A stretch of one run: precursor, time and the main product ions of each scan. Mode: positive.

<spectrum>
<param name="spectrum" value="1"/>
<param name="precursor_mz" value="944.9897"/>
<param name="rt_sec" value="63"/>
<mz>210.0457 288.0631 303.1889 454.3951 567.6423 687.6783 742.6503 782.5323 866.9523 944.9935</mz>
<intensity>224 289 251 377 317 218 289 267 229 999</intensity>
</spectrum>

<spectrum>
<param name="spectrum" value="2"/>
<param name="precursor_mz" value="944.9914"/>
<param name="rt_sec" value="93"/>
<mz>371.2415 498.1153 594.7742 616.3058 697.3453 738.8472 791.8854 815.1108 828.1187 944.9875</mz>
<intensity>320 337 337 285 337 337 308 291 274 999</intensity>
</spectrum>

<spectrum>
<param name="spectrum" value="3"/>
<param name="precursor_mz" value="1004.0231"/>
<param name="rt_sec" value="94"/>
<mz>199.9346 287.1597 320.0908 575.7078 576.4903 688.8675 894.2790 908.5985 923.0056 943.9872</mz>
<intensity>137 99 126 95 88 129 124 89 107 999</intensity>
</spectrum>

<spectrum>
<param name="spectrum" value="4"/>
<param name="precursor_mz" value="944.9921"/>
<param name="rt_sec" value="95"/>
<mz>180.0871 461.8155 615.7833 645.1544 660.8910 757.1960 814.5893 822.9904 942.6462 944.9858</mz>
<intensity>336 579 579 457 411 383 383 485 345 999</intensity>
</spectrum>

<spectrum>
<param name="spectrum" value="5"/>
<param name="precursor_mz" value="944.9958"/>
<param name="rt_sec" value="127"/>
<mz>596.7490 611.2188 656.7272 667.6995 677.0443 742.9756 754.1191 756.6213 811.8679 944.9818</mz>
<intensity>328 261 278 294 233 278 372 233 311 999</intensity>
</spectrum>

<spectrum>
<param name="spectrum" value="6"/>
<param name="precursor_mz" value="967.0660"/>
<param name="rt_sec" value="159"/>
<mz>255.1198 480.4842 593.1661 716.3391 870.2043 921.8046 922.0107 922.2151 923.0083 924.0132</mz>
<intensity>94 87 101 101 92 89 999 115 372 94</intensity>
</spectrum>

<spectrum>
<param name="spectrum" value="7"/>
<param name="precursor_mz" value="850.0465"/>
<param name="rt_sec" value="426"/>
<mz>285.1758 398.8016 431.1042 546.8188 559.3284 632.0385 634.9904 706.3664 807.9940 808.9884</mz>
<intensity>165 121 125 116 119 138 116 149 999 248</intensity>
</spectrum>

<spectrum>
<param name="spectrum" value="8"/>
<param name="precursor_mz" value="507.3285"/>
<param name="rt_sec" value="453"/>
<mz>112.0481 123.0470 149.1396 164.9246 184.1105 237.1503 264.2066 368.2029 421.2433 507.3278</mz>
<intensity>96 90 83 152 89 83 81 114 86 999</intensity>
</spectrum>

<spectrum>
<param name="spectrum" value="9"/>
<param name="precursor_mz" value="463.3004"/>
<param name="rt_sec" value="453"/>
<mz>99.0477 127.0144 140.0730 215.0986 257.1111 337.2799 338.1708 393.3383 417.4049 463.3011</mz>
<intensity>184 121 136 119 128 119 201 121 132 999</intensity>
</spectrum>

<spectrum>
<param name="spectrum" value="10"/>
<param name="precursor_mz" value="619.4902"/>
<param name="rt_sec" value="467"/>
<mz>139.1089 184.0783 207.0147 265.2191 284.2636 321.2374 322.2408 379.2200 403.2563 465.2178</mz>
<intensity>132 122 161 128 120 999 436 147 130 126</intensity>
</spectrum>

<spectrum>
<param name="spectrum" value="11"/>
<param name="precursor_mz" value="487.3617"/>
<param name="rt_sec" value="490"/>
<mz>83.0149 119.0798 186.9074 231.1342 244.1595 311.9250 336.9951 356.8454 428.2654 487.3577</mz>
<intensity>148 132 144 128 122 134 130 164 132 999</intensity>
</spectrum>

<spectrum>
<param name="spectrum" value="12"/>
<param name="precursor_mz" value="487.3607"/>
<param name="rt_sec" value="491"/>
<mz>179.0457 191.0940 217.0932 232.9055 261.1110 327.1284 348.2650 391.1106 485.7975 487.3632</mz>
<intensity>130 104 161 106 104 116 106 106 132 999</intensity>
</spectrum>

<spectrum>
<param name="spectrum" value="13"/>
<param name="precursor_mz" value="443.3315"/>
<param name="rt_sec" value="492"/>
<mz>139.0725 142.9474 164.9247 189.1205 190.9592 264.0516 345.2332 424.4890 441.3129 443.3334</mz>
<intensity>161 153 161 155 171 155 148 153 161 999</intensity>
</spectrum>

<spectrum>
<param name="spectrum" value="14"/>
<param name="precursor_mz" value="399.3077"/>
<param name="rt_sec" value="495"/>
<mz>93.0732 131.0879 184.8882 186.9779 282.8877 296.2940 296.3198 303.2998 351.1604 399.3047</mz>
<intensity>122 122 109 112 109 179 118 114 116 999</intensity>
</spectrum>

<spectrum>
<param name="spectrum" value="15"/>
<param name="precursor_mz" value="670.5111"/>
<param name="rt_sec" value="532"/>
<mz>186.0713 186.1255 264.2811 283.2616 314.1899 321.0662 339.1477 347.2285 385.1305 667.3997</mz>
<intensity>133 133 137 999 151 171 133 189 164 144</intensity>
</spectrum>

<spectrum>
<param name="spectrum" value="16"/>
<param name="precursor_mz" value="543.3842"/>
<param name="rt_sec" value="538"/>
<mz>124.9396 154.0935 161.0825 190.0649 265.1836 288.1545 299.1154 473.9708 541.4220 543.3851</mz>
<intensity>123 125 140 136 123 123 138 171 123 999</intensity>
</spectrum>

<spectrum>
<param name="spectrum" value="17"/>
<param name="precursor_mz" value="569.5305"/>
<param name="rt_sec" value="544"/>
<mz>75.0288 77.0097 109.0657 115.9681 123.0426 147.1219 315.1879 331.2990 466.2901 569.5297</mz>
<intensity>160 141 147 141 151 147 154 154 141 999</intensity>
</spectrum>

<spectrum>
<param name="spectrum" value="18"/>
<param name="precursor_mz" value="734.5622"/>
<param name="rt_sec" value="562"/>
<mz>119.0907 177.1172 184.0740 185.0784 217.1224 351.2315 351.2576 401.2191 419.1005 427.0364</mz>
<intensity>117 125 999 255 144 123 134 119 119 123</intensity>
</spectrum>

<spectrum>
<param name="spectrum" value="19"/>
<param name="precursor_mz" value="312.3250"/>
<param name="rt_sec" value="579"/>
<mz>116.1105 118.0927 130.1241 147.0448 158.1868 161.1329 165.1341 184.8910 231.1191 312.3250</mz>
<intensity>152 150 130 120 124 126 122 136 134 999</intensity>
</spectrum>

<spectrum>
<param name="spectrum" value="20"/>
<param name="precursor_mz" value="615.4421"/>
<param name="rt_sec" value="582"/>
<mz>87.0460 161.0370 166.1062 186.8829 239.0920 263.1609 315.1914 330.0504 371.1076 615.4387</mz>
<intensity>131 127 127 117 155 171 115 123 115 999</intensity>
</spectrum>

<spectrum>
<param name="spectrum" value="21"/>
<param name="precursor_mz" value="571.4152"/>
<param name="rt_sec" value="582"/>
<mz>109.1030 139.1534 176.0869 195.0574 209.1594 215.1001 281.1186 372.1653 433.3607 571.4185</mz>
<intensity>85 94 95 90 155 108 95 87 85 999</intensity>
</spectrum>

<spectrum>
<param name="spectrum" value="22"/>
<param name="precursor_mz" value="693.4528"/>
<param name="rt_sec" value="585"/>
<mz>90.9815 191.1103 227.1326 357.1382 437.2005 505.3455 691.4349 691.4617 691.5120 693.4520</mz>
<intensity>127 111 108 128 167 265 133 118 174 999</intensity>
</spectrum>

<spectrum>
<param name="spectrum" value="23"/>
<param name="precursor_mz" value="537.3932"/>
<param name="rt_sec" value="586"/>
<mz>137.1349 140.0694 149.1396 175.1465 265.1122 311.2969 491.3494 503.4893 535.1956 537.3935</mz>
<intensity>90 90 90 107 125 100 94 90 101 999</intensity>
</spectrum>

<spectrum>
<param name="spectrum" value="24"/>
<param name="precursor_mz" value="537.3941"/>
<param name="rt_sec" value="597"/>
<mz>91.0555 133.0953 239.1290 255.1294 279.1624 282.2731 284.3340 307.1653 345.2888 537.3934</mz>
<intensity>21 23 23 25 23 26 25 25 24 999</intensity>
</spectrum>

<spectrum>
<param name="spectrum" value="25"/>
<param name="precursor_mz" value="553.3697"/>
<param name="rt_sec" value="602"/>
<mz>123.1133 174.1274 266.2139 273.1899 296.3029 313.1797 467.3770 468.2841 550.6279 551.6297</mz>
<intensity>166 193 166 150 172 153 156 164 999 440</intensity>
</spectrum>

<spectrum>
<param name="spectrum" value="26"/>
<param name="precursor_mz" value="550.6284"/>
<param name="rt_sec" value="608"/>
<mz>109.0699 123.0427 197.0866 209.1136 299.3388 320.3081 327.2002 464.5150 473.3521 550.6233</mz>
<intensity>124 134 126 132 132 134 138 198 136 999</intensity>
</spectrum>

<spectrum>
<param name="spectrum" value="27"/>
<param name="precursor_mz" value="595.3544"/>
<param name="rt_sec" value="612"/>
<mz>82.9479 159.0304 177.1174 295.2567 371.2417 537.3899 538.3967 538.5963 539.3900 593.3986</mz>
<intensity>134 138 127 147 131 999 191 140 276 187</intensity>
</spectrum>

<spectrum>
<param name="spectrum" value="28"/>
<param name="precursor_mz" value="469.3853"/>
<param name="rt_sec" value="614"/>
<mz>91.0573 165.0855 209.1508 239.1935 266.1910 285.1389 363.4316 405.3665 466.5242 469.3871</mz>
<intensity>133 137 154 137 151 130 142 133 168 999</intensity>
</spectrum>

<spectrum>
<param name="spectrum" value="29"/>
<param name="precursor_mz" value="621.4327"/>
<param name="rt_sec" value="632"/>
<mz>148.9796 254.2825 268.0887 318.0424 340.3607 347.2567 349.2294 618.5243 619.4404 621.4352</mz>
<intensity>106 160 104 122 109 109 104 108 390 999</intensity>
</spectrum>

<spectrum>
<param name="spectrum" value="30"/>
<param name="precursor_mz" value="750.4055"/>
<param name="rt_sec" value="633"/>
<mz>87.0479 131.9657 189.1726 251.0407 385.2634 709.3784 710.3815 711.3793 712.3792 747.4696</mz>
<intensity>125 128 105 104 123 999 512 538 358 129</intensity>
</spectrum>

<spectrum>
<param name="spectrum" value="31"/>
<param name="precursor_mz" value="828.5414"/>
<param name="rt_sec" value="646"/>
<mz>124.0873 146.9791 164.1201 165.1176 166.0013 166.0980 166.8398 167.1016 484.1734 685.4338</mz>
<intensity>199 136 146 150 138 999 154 426 138 332</intensity>
</spectrum>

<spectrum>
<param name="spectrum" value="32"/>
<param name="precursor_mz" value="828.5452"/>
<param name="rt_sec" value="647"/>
<mz>117.0926 124.0866 125.0873 165.1154 166.0990 167.1057 170.1373 244.1689 246.1453 685.4364</mz>
<intensity>114 220 112 124 999 127 102 97 111 106</intensity>
</spectrum>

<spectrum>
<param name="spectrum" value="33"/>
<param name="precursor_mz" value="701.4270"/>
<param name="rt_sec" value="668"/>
<mz>115.0774 133.1077 169.0502 207.1379 315.1177 367.3345 482.2730 671.4019 698.6281 701.4264</mz>
<intensity>156 156 151 167 144 144 137 190 156 999</intensity>
</spectrum>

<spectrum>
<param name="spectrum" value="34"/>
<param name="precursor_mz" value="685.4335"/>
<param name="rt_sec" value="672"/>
<mz>187.0327 226.9676 243.8490 266.0875 267.1813 290.8603 371.1002 373.2285 403.3162 685.4330</mz>
<intensity>103 105 116 116 101 115 120 116 103 999</intensity>
</spectrum>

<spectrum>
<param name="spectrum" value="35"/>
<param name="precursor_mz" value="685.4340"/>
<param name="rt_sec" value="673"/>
<mz>98.9232 140.1190 201.0183 267.1262 288.1715 318.7803 389.2887 543.3990 683.4457 685.4328</mz>
<intensity>89 102 107 99 95 99 86 90 163 999</intensity>
</spectrum>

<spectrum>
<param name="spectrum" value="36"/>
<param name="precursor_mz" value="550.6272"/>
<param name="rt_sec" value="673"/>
<mz>87.0453 258.0685 281.1155 297.1899 305.2141 343.2383 401.3945 464.5166 505.3424 550.6240</mz>
<intensity>131 120 120 120 116 113 113 146 118 999</intensity>
</spectrum>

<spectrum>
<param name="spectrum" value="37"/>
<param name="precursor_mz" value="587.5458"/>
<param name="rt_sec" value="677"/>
<mz>87.0453 90.0549 125.0908 173.1609 263.0065 319.2526 389.2418 476.3195 585.4759 587.5427</mz>
<intensity>121 150 148 138 136 121 148 130 156 999</intensity>
</spectrum>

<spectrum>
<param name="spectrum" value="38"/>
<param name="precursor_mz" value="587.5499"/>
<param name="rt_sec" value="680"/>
<mz>80.9506 111.1012 124.0930 216.9730 222.1539 550.2269 585.4534 585.4911 585.5007 587.5471</mz>
<intensity>190 206 197 165 167 158 192 300 165 999</intensity>
</spectrum>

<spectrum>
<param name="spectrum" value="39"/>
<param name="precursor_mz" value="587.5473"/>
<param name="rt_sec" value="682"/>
<mz>117.0539 155.0079 182.1873 213.1224 316.8772 329.7618 371.1730 455.8333 585.5219 587.5469</mz>
<intensity>144 130 119 127 121 130 127 134 136 999</intensity>
</spectrum>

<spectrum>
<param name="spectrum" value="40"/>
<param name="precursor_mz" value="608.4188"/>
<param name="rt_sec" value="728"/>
<mz>87.0461 126.0664 226.9528 282.3162 283.3166 312.8598 412.9905 542.2505 605.4050 608.4196</mz>
<intensity>126 131 144 468 138 131 118 123 138 999</intensity>
</spectrum>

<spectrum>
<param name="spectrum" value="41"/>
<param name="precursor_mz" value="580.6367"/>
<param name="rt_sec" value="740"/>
<mz>137.0999 148.9834 240.2634 254.2820 255.2182 282.3187 283.3197 399.9458 492.5525 580.6392</mz>
<intensity>248 326 282 999 211 360 223 258 261 335</intensity>
</spectrum>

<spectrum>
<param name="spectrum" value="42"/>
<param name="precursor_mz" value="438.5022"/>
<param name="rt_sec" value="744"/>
<mz>53.9189 125.1331 163.1530 184.8930 192.0819 213.8981 336.3024 382.7550 436.2171 438.4988</mz>
<intensity>125 145 166 148 125 134 152 154 164 999</intensity>
</spectrum>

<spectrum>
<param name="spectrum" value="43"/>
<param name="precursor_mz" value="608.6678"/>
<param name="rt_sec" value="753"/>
<mz>177.1143 198.8595 245.0763 282.3167 283.3125 454.4926 520.5869 539.3604 605.3989 608.6646</mz>
<intensity>263 325 301 999 280 259 453 259 432 868</intensity>
</spectrum>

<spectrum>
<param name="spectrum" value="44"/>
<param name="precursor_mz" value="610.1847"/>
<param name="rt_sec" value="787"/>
<mz>149.0463 221.0831 239.0933 282.3159 285.0100 299.0616 355.0685 356.0731 357.0688 418.9930</mz>
<intensity>284 246 237 365 405 302 999 254 278 254</intensity>
</spectrum>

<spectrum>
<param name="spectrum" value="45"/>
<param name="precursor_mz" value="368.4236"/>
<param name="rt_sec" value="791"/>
<mz>107.0882 119.9926 134.0933 189.1234 213.1161 214.1510 268.0952 324.2084 324.3269 368.4237</mz>
<intensity>111 125 113 102 211 104 99 90 126 999</intensity>
</spectrum>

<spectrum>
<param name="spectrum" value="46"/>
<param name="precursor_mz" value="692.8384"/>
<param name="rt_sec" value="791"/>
<mz>158.9660 166.0935 175.9499 216.9248 218.9212 226.9497 304.9849 349.9698 352.8935 357.1837</mz>
<intensity>304 205 163 299 159 999 163 173 175 163</intensity>
</spectrum>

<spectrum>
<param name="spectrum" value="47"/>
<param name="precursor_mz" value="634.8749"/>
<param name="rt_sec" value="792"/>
<mz>90.9803 158.0869 158.9646 217.0815 226.9506 275.1418 283.2626 335.2569 494.5113 497.2690</mz>
<intensity>139 87 342 87 999 86 94 88 86 84</intensity>
</spectrum>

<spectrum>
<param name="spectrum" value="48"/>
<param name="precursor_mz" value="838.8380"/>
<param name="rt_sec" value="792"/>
<mz>87.0509 226.9520 245.9968 294.9398 362.9205 430.9109 498.8970 516.1464 520.0103 544.2659</mz>
<intensity>142 999 178 152 453 211 283 129 150 125</intensity>
</spectrum>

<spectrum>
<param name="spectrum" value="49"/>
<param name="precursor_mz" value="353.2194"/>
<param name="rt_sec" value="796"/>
<mz>86.9377 94.0673 107.0625 124.0850 148.0867 149.0692 149.1105 230.1395 231.1429 282.1560</mz>
<intensity>108 118 102 314 872 107 101 999 231 105</intensity>
</spectrum>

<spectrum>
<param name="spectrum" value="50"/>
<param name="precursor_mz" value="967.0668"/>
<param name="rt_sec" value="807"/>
<mz>252.1061 541.3754 557.0836 784.1517 800.8779 801.6600 862.7380 922.0048 922.1473 923.0184</mz>
<intensity>75 71 107 76 68 86 93 999 104 180</intensity>
</spectrum>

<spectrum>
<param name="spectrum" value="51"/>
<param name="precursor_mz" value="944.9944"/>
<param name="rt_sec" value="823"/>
<mz>148.0709 186.0196 208.9782 511.3246 596.4428 717.0835 799.2524 940.7115 941.6995 944.9962</mz>
<intensity>360 335 304 502 360 299 304 406 345 999</intensity>
</spectrum>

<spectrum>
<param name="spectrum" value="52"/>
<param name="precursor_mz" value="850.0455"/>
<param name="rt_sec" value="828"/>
<mz>430.7326 521.7379 544.0887 650.1315 654.5078 672.6238 807.9957 809.0193 823.2062 850.0438</mz>
<intensity>114 114 116 153 172 139 999 151 159 131</intensity>
</spectrum>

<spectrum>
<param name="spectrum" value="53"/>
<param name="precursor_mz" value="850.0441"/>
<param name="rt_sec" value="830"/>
<mz>192.9420 227.1201 282.9678 381.8875 535.0112 638.2452 807.1564 807.9962 809.0103 850.0391</mz>
<intensity>150 148 127 148 168 178 135 999 271 166</intensity>
</spectrum>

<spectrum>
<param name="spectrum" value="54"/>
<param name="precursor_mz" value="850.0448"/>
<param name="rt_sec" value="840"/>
<mz>401.4416 419.0023 595.7197 613.7521 622.2863 705.6267 807.4332 807.9999 808.9919 810.0222</mz>
<intensity>117 96 109 143 124 132 100 999 134 128</intensity>
</spectrum>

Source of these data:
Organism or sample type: Mus musculus
Instrument: maXis
Genotype: germ free
Method: extraction ethanol-water (9:1); C18 positive ESI
Health: healthy
Sex: female
Extract: ethanol-water (9:1)
Study: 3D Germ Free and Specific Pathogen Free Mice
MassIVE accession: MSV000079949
